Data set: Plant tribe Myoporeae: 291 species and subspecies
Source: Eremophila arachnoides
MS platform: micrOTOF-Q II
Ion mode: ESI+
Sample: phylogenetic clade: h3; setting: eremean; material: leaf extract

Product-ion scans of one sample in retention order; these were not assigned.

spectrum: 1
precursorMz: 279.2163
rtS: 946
mz_array: [65.039,67.055,68.055,79.056,81.070,82.072,83.085,91.057,93.068,95.085,96.092,97.068,109.105,121.101,123.118,133.102,135.079,135.118,137.129,145.102,149.140,159.114]
intensity_array: [11,87,6,8,100,8,6,4,4,70,8,5,19,18,12,5,5,5,4,7,6,6]

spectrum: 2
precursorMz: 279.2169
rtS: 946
mz_array: [67.055,69.070,79.055,81.070,82.073,83.086,93.070,95.085,96.088,97.100,105.067,107.086,108.089,109.102,119.087,121.104,123.116,135.117,137.138,149.130,159.123,177.141]
intensity_array: [70,7,11,100,7,8,11,80,4,6,4,6,5,32,9,6,7,7,4,5,4,4]

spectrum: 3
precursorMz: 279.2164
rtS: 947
mz_array: [67.054,68.064,69.070,79.052,81.070,82.075,83.084,91.056,93.068,95.087,96.091,105.108,107.087,109.100,119.089,121.100,121.122,123.121,131.083,135.112,137.136,159.114]
intensity_array: [96,4,10,19,100,6,8,3,9,99,10,3,12,26,4,5,4,13,7,7,4,5]

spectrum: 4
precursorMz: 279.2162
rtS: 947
mz_array: [67.054,68.058,69.069,79.053,81.070,82.077,83.086,91.053,93.069,95.085,96.090,107.087,109.103,113.049,121.103,123.116,124.120,131.082,135.086,135.114,137.137,149.136]
intensity_array: [67,5,10,11,100,5,4,4,11,72,9,10,14,3,7,7,4,9,5,10,5,4]

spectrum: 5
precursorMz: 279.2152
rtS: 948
mz_array: [67.054,68.057,69.074,79.053,81.070,82.075,83.085,91.053,93.070,95.086,96.091,97.061,107.085,109.102,119.089,121.101,123.116,131.090,133.098,135.115,137.129,173.133]
intensity_array: [87,8,3,19,100,3,7,5,20,80,6,3,5,18,4,4,11,6,5,7,3,4]

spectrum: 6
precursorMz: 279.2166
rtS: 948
mz_array: [65.041,67.055,69.069,79.055,81.070,82.072,83.086,91.056,93.069,95.085,96.091,107.089,109.103,121.095,123.078,123.117,131.084,133.102,135.117,137.128,145.104,159.118]
intensity_array: [5,80,11,17,100,7,9,5,15,80,8,9,20,6,4,10,7,5,6,4,5,4]

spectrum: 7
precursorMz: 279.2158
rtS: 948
mz_array: [65.041,67.055,68.058,69.072,79.056,81.069,82.071,83.084,91.045,93.069,95.086,96.088,107.086,109.101,121.102,123.082,123.116,135.118,137.137,147.118,149.134,173.137]
intensity_array: [4,69,7,6,6,100,4,4,4,10,77,4,7,24,8,6,13,6,4,4,4,4]

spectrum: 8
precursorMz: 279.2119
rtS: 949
mz_array: [67.055,68.056,69.069,79.053,81.069,82.072,83.047,91.055,93.069,95.085,96.089,105.072,107.086,109.101,121.100,123.115,131.083,135.116,137.133,147.123,149.130,173.146]
intensity_array: [73,5,6,16,100,7,3,6,13,90,7,3,9,24,6,10,4,6,6,4,3,3]

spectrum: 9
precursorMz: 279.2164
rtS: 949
mz_array: [65.039,67.054,68.059,69.068,79.054,81.071,82.074,93.071,95.086,105.069,107.086,109.103,119.087,121.105,123.121,131.089,135.121,137.134,147.118,159.114,173.129,209.134]
intensity_array: [5,70,3,8,9,100,6,13,68,5,9,19,4,7,6,3,6,5,4,5,7,3]

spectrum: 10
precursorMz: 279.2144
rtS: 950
mz_array: [67.053,68.057,69.068,71.051,79.056,81.071,82.071,83.087,85.063,87.045,91.055,93.071,95.085,96.090,105.072,107.086,109.102,119.089,121.099,123.134,135.118,147.118]
intensity_array: [88,4,7,5,9,100,9,7,6,5,4,11,87,7,7,12,20,6,6,6,5,6]

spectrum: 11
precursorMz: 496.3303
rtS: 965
mz_array: [69.072,86.095,104.107,105.110,184.073,291.198,313.286,478.314,496.333]
intensity_array: [5,5,45,5,100,6,7,12,26]

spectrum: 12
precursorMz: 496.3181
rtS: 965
mz_array: [104.107,184.073,184.145,318.196,478.325]
intensity_array: [43,100,5,5,9]

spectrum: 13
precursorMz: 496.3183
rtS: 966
mz_array: [86.096,104.108,184.073,185.075,225.148,258.114,313.269,319.195,478.336,479.326,479.425]
intensity_array: [9,55,100,6,4,6,4,5,7,5,6]

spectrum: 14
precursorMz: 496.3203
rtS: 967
mz_array: [104.107,105.108,124.999,184.073,185.075,313.293,314.269,421.222,478.338,479.327]
intensity_array: [73,6,4,100,11,3,4,3,7,3]

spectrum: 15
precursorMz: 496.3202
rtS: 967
mz_array: [86.095,104.107,105.109,121.118,147.083,184.073,185.075,289.124,478.329,478.484,479.348]
intensity_array: [4,73,3,3,3,100,7,3,7,3,6]

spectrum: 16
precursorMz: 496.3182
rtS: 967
mz_array: [86.094,104.107,105.109,125.000,166.052,184.073,185.073,191.083,258.113,259.238,313.285,319.206,478.328,479.290,479.344]
intensity_array: [10,76,5,3,3,100,7,3,3,3,4,3,7,3,3]

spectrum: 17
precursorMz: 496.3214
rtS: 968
mz_array: [86.097,104.108,105.108,184.074,185.076,258.106,313.275,478.330,479.355]
intensity_array: [8,82,5,100,7,3,3,6,3]

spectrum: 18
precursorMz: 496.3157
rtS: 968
mz_array: [60.082,86.095,104.107,105.114,147.083,169.202,184.073,185.074,258.115,313.274,398.473,478.324,479.333]
intensity_array: [2,8,72,3,2,3,100,3,5,3,2,5,2]

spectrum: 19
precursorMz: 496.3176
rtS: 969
mz_array: [60.084,86.097,104.107,105.112,184.073,185.076,228.843,258.109,313.280,478.324,479.332]
intensity_array: [2,4,85,5,100,3,2,4,2,9,2]

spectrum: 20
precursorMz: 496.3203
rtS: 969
mz_array: [86.098,104.107,105.112,184.074,185.079,258.103,313.273,478.332,479.299]
intensity_array: [5,56,5,100,3,3,3,4,3]

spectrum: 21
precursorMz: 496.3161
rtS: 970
mz_array: [86.097,104.108,105.111,184.074,184.141,185.078,313.277,478.325]
intensity_array: [4,72,3,100,4,4,2,8]

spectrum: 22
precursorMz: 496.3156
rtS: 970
mz_array: [86.096,104.107,105.112,184.073,185.078,186.069,284.320,329.186,478.324]
intensity_array: [4,68,4,100,6,2,2,2,4]

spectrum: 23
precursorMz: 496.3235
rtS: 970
mz_array: [86.096,104.107,105.112,124.999,184.073,185.075,258.102,313.279,478.327,479.344]
intensity_array: [4,69,3,2,100,5,3,3,6,3]

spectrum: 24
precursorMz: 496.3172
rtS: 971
mz_array: [71.068,86.095,104.107,105.112,124.997,184.074,185.081,186.079,258.109,478.329,479.392]
intensity_array: [2,6,85,4,3,100,6,2,3,7,3]

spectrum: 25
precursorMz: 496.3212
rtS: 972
mz_array: [86.096,104.107,105.110,184.074,185.076,313.268,434.243,478.322,479.334]
intensity_array: [9,77,6,100,4,5,2,6,3]

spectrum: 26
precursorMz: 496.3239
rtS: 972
mz_array: [86.101,104.109,105.115,184.074,185.079,258.112,313.270,478.319,478.409,479.340,479.413]
intensity_array: [3,73,5,100,6,3,3,7,3,3,2]

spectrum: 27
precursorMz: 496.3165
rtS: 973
mz_array: [71.073,86.099,104.108,105.111,184.073,185.075,258.111,313.268,314.311,478.330,479.326]
intensity_array: [2,3,74,2,100,4,5,2,2,8,2]

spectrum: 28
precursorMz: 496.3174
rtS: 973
mz_array: [86.094,104.107,105.110,125.008,184.073,185.077,258.107,313.277,478.323,479.346]
intensity_array: [3,78,6,3,100,13,5,4,6,3]

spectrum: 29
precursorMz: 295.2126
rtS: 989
mz_array: [67.055,69.070,79.055,81.032,81.070,83.048,91.056,93.070,95.049,95.087,97.064,97.099,105.072,107.085,109.068,109.101,119.084,133.104,147.118,151.113,152.116,165.127]
intensity_array: [38,55,38,100,57,39,20,44,58,29,15,19,15,39,14,34,19,18,14,61,17,31]

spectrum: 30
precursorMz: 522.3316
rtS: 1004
mz_array: [86.094,104.108,105.108,166.065,184.073,185.093,279.167,504.354]
intensity_array: [4,53,4,6,100,4,3,6]

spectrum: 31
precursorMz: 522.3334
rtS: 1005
mz_array: [86.097,98.987,104.107,105.108,137.072,161.140,184.073,185.073,445.282,504.345]
intensity_array: [6,4,55,5,3,3,100,8,3,5]

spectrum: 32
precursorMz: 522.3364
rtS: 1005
mz_array: [86.097,104.107,105.110,184.073,185.081,228.218,258.106,344.230,411.835,445.351,504.348]
intensity_array: [7,73,4,100,5,4,5,3,3,4,6]

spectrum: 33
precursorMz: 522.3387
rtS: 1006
mz_array: [86.098,104.108,105.117,167.107,184.075,185.072,258.123,339.308,504.336,505.332]
intensity_array: [4,51,3,4,100,8,4,3,4,3]

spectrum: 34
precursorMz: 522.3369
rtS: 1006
mz_array: [86.095,104.107,105.109,184.074,185.080,258.124,339.287,445.267,504.334,504.398,505.341]
intensity_array: [3,69,5,100,8,3,4,3,6,4,3]

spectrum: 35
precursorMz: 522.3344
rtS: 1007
mz_array: [86.097,87.097,104.108,105.112,125.004,155.015,184.073,184.152,185.082,258.109,339.286,504.338,505.330]
intensity_array: [4,3,77,7,4,3,100,3,9,3,4,9,4]

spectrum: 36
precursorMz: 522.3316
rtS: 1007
mz_array: [104.107,124.997,184.074,185.078,339.290,483.741,504.348]
intensity_array: [60,2,100,3,3,2,10]

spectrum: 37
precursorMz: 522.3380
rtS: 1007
mz_array: [86.097,104.108,105.109,184.074,185.084,258.102,307.280,350.201,504.329,505.352]
intensity_array: [7,73,6,100,4,4,2,2,8,3]

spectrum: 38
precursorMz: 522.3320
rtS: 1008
mz_array: [60.081,86.095,104.107,105.109,125.002,163.074,166.062,184.075,185.078,186.079,504.344,504.427]
intensity_array: [3,7,79,4,3,2,3,100,5,3,5,2]

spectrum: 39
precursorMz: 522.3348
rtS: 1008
mz_array: [86.095,104.108,105.115,125.002,184.074,185.074,312.214,504.346,504.409,505.353]
intensity_array: [8,85,5,2,100,3,3,7,6,3]

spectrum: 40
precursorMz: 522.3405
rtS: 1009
mz_array: [104.108,105.109,145.098,184.073,185.073,258.117,329.946,504.351,504.412,505.350]
intensity_array: [98,2,3,100,5,5,3,4,4,4]

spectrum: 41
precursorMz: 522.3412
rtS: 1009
mz_array: [86.094,104.108,105.109,184.072,184.151,185.083,258.110,258.214,296.186,339.294,425.318,504.330]
intensity_array: [5,78,5,100,3,6,4,2,2,2,2,8]

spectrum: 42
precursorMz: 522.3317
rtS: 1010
mz_array: [86.098,104.108,105.109,107.080,184.074,185.079,258.105,258.142,312.167,339.279,469.389,504.348]
intensity_array: [8,86,7,3,100,3,3,4,3,3,2,9]

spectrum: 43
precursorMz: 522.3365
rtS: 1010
mz_array: [86.096,104.107,105.113,124.998,184.072,185.074,185.115,186.078,258.110,339.289,504.325]
intensity_array: [4,67,4,2,100,4,3,3,3,3,6]

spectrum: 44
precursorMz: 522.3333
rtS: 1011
mz_array: [86.097,104.107,105.112,184.074,185.082,199.050,258.112,307.190,339.342,504.345]
intensity_array: [5,94,5,100,5,3,3,3,3,10]

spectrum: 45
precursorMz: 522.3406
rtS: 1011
mz_array: [86.097,104.107,105.112,153.086,184.072,185.075,186.085,258.104,339.293,504.355,505.351,520.326]
intensity_array: [4,85,5,3,100,6,3,4,3,8,5,2]

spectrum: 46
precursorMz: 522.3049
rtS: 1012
mz_array: [86.098,104.107,105.111,168.102,184.075,185.077,258.110,503.297,504.345]
intensity_array: [6,77,9,3,100,9,4,3,6]

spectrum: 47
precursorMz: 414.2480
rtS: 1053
mz_array: [95.085,189.084,355.187,368.255,386.274,387.281]
intensity_array: [11,12,20,13,100,25]

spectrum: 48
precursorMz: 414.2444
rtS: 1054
mz_array: [151.088,207.971,298.234,332.120,355.182,355.242,386.269,387.280]
intensity_array: [7,6,7,7,7,9,100,19]

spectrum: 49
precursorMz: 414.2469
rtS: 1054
mz_array: [149.093,189.090,355.190,358.258,368.273,386.267,387.271]
intensity_array: [6,7,9,9,9,100,25]

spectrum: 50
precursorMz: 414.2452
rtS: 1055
mz_array: [93.065,123.113,149.096,206.177,249.098,340.219,355.193,355.262,356.199,368.240,386.270,387.272]
intensity_array: [7,6,9,6,8,6,19,7,7,7,100,28]

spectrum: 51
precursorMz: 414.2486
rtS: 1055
mz_array: [195.135,248.109,253.199,340.250,355.188,369.240,386.268,387.283]
intensity_array: [8,6,7,10,19,7,100,28]

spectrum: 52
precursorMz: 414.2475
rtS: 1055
mz_array: [95.086,97.047,155.014,189.085,249.111,355.193,386.270,387.266]
intensity_array: [7,9,7,11,8,12,100,24]

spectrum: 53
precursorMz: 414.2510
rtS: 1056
mz_array: [123.124,147.109,167.104,189.090,340.264,355.200,368.261,386.270,387.267,388.274]
intensity_array: [12,13,16,11,11,15,16,100,86,15]

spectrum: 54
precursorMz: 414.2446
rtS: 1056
mz_array: [83.089,147.115,189.084,355.179,356.182,358.269,368.252,386.273,387.275]
intensity_array: [13,12,12,15,8,9,16,100,43]

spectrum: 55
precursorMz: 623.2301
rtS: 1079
mz_array: [147.053,531.777,545.288,563.181,564.328,605.239,606.236,607.226,616.075]
intensity_array: [26,31,25,27,27,100,41,39,34]

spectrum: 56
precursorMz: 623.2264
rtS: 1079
mz_array: [428.483,573.290,605.241,606.214]
intensity_array: [34,36,100,33]

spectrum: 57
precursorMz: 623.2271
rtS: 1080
mz_array: [148.099,573.245,591.179,605.242,606.244]
intensity_array: [27,21,26,100,34]

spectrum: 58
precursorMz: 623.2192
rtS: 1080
mz_array: [307.195,545.267,573.272,605.238,606.270]
intensity_array: [31,35,30,100,45]

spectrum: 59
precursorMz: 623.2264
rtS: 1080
mz_array: [237.151,335.275,546.262,563.211,595.260,605.223,606.244,607.234]
intensity_array: [27,33,25,30,33,100,33,36]

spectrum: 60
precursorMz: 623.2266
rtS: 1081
mz_array: [545.250,563.221,573.212,605.242,606.229]
intensity_array: [26,22,26,100,25]

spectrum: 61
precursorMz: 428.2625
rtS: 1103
mz_array: [187.145,382.268,400.287,401.290]
intensity_array: [10,9,100,28]

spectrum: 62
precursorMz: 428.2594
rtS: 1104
mz_array: [382.283,383.326,400.283,401.286,401.423,412.170]
intensity_array: [12,7,100,39,8,8]

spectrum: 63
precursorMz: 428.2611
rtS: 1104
mz_array: [157.133,195.100,344.319,382.273,400.284,401.291]
intensity_array: [6,5,5,7,100,29]
